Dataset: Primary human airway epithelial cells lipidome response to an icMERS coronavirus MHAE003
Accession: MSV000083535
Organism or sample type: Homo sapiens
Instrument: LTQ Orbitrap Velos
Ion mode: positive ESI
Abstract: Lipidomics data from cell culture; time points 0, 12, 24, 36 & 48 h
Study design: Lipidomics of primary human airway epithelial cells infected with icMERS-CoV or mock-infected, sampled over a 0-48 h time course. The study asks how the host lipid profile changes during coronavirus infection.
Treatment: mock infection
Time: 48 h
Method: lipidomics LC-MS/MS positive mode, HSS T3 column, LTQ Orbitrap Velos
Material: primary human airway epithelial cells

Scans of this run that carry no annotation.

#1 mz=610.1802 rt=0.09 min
# m/z|Intensity
355.070|100
285.009|31
221.084|26
299.062|24
149.045|17
239.095|16
281.051|13
415.036|11
400.984|10
418.995|9

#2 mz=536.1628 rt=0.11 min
# m/z|Intensity
299.062|100
281.051|54
149.045|48
415.036|41
344.976|21
167.055|18
359.029|15
221.084|10
223.063|10
341.017|8

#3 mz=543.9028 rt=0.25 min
# m/z|Intensity
526.566|100
481.464|88
499.264|77
525.716|57
480.573|49
527.446|39
463.552|28
497.481|18
445.540|14
415.385|13

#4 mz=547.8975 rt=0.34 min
# m/z|Intensity
530.563|100
529.695|56
503.538|44
487.262|40
485.502|37
484.549|34
539.794|28
467.407|24
489.418|21
490.389|21

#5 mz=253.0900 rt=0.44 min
# m/z|Intensity
235.266|100
180.207|25
196.243|22
236.141|18
195.117|17
153.157|15
197.218|12
151.175|7
59.015|5
211.241|4

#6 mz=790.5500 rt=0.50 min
# m/z|Intensity
605.549|100
265.253|7
670.203|4
262.038|4
670.297|4
487.431|3
572.131|3
518.772|3
483.660|3

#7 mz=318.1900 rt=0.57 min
# m/z|Intensity
301.309|100
157.201|38
258.248|36
273.294|24
236.194|20
259.142|18
169.188|16
309.343|16
275.948|15
189.056|15

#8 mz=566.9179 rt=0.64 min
# m/z|Intensity
526.081|100
549.206|59
548.451|37
525.119|31
556.200|29
531.367|28
496.429|24
522.411|24
478.772|22
523.297|19

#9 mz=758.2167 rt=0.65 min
# m/z|Intensity
299.061|100
359.028|77
149.045|61
415.036|52
281.050|51
355.070|41
221.084|37
341.017|34
225.042|24
344.976|22

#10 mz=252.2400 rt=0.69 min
# m/z|Intensity
180.203|100
153.172|30
138.110|23
234.211|11
180.935|5
155.152|5
211.136|4

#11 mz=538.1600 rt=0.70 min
# m/z|Intensity
301.059|100
299.061|81
149.045|76
417.034|73
283.048|55
281.051|49
300.062|42
346.973|29
167.055|28
361.026|24

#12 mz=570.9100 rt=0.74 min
# m/z|Intensity
552.988|100
526.205|48
511.108|46
530.163|36
553.989|36
473.281|31
527.162|30
497.154|19
562.045|16
543.781|14
